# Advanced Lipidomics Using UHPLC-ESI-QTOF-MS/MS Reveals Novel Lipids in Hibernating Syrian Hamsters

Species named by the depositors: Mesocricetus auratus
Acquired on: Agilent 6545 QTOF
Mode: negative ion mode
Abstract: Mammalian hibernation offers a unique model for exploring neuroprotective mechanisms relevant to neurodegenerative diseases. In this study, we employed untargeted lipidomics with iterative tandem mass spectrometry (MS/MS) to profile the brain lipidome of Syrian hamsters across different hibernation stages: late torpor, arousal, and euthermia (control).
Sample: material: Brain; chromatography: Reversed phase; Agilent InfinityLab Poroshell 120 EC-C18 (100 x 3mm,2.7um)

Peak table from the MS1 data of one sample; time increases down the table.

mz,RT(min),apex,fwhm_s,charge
636.556,10.68,2.5e3,13,-
941.003,10.70,2.3e3,111,1
410.408,10.70,8.0e2,18,-
750.543,10.72,1.5e3,11,1
143.991,10.72,8.8e2,55,-
172.830,10.72,7.9e2,21,-
914.611,10.72,7.3e2,18,1
996.611,10.72,4.3e2,12,-
832.606,10.73,2.5e3,19,1
889.625,10.73,7.7e2,13,-
167.976,10.73,6.2e2,52,-
674.512,10.75,7.2e2,13,1
860.599,10.75,4.3e2,10,-
778.595,10.77,1.4e3,15,1
891.596,10.77,9.5e2,14,-
675.021,10.77,6.2e2,26,2
158.938,10.77,5.8e2,55,-
101.967,10.79,1.0e3,47,-
176.949,10.80,6.5e2,26,-
818.564,10.82,1.6e3,16,1
755.563,10.82,4.8e2,19,-
791.544,10.84,1.1e3,17,-
938.548,10.84,1.0e3,15,-
304.047,10.84,6.9e2,13,-
869.559,10.84,6.3e2,16,1
841.583,10.86,6.6e2,14,-
1020.552,10.86,5.8e2,11,-
793.543,10.86,4.9e2,17,-
471.001,10.88,4.3e2,11,-
856.546,10.89,2.2e3,12,1
499.451,10.89,7.0e2,8,-
65.002,10.89,6.5e2,62,-
80.917,10.89,4.3e2,53,-
939.552,10.91,6.5e2,11,-
974.620,10.91,5.3e2,10,-
918.632,10.95,1.6e3,12,1
156.943,10.96,6.3e2,33,-
187.097,11.00,7.4e2,24,-
178.944,11.00,5.3e2,43,-
519.287,11.00,5.2e2,27,-
975.624,11.00,4.3e2,8,-
806.987,11.02,4.8e2,55,-
347.011,11.03,1.4e3,66,-
517.298,11.03,5.5e2,41,-
213.186,11.03,4.8e2,40,-
1050.621,11.03,4.3e2,15,1
946.625,11.05,5.3e2,13,-
968.617,11.07,1.0e3,12,1
946.536,11.07,8.3e2,13,1
972.642,11.08,2.0e3,8,1
864.535,11.08,1.7e3,11,1
699.519,11.08,1.2e3,15,-
730.538,11.08,5.6e2,8,-
782.531,11.10,3.6e3,11,1
115.920,11.10,9.9e2,24,-
906.634,11.12,9.6e2,19,-
441.032,11.12,5.3e2,12,-
1054.642,11.12,5.2e2,9,1
582.369,11.13,9.5e2,22,-
519.279,11.13,9.0e2,13,1
180.975,11.13,7.0e2,40,-
1028.540,11.13,5.7e2,9,-
844.579,11.13,5.7e2,11,-
522.276,11.13,5.6e2,21,-
841.602,11.15,9.5e2,12,-
294.180,11.15,4.7e2,12,-
101.060,11.15,4.6e2,8,-
468.282,11.16,3.1e3,18,-
471.281,11.16,8.0e2,18,-
1099.629,11.16,6.7e2,7,-
185.081,11.16,4.6e2,50,-
174.953,11.16,4.5e2,4,-
1016.623,11.18,2.4e3,8,1
854.578,11.18,1.0e3,8,1
815.619,11.18,1.0e3,8,-
471.334,11.18,7.9e2,26,-
299.258,11.18,5.9e2,37,-
892.545,11.18,5.0e2,7,-
915.614,11.18,4.4e2,9,-
127.075,11.18,4.4e2,14,-
898.677,11.19,3.2e3,7,1
792.555,11.19,3.1e3,8,1
934.620,11.19,2.1e3,8,1
1048.806,11.19,1.6e3,6,1
850.542,11.19,1.5e3,7,1
1062.821,11.19,1.0e3,7,1
869.649,11.19,9.6e2,6,-
1076.638,11.19,5.8e2,10,-
1222.616,11.19,5.6e2,8,-
812.572,11.19,5.4e2,8,-
120.039,11.19,4.9e2,17,-
306.217,11.19,4.7e2,7,-
870.646,11.20,3.4e3,7,1
469.298,11.20,1.7e3,13,-
126.058,11.20,1.3e3,18,-
1098.626,11.20,1.0e3,8,-
874.558,11.20,8.7e2,8,1
1140.614,11.20,8.4e2,8,1
1054.885,11.20,7.7e2,6,1
405.285,11.20,5.1e2,8,-
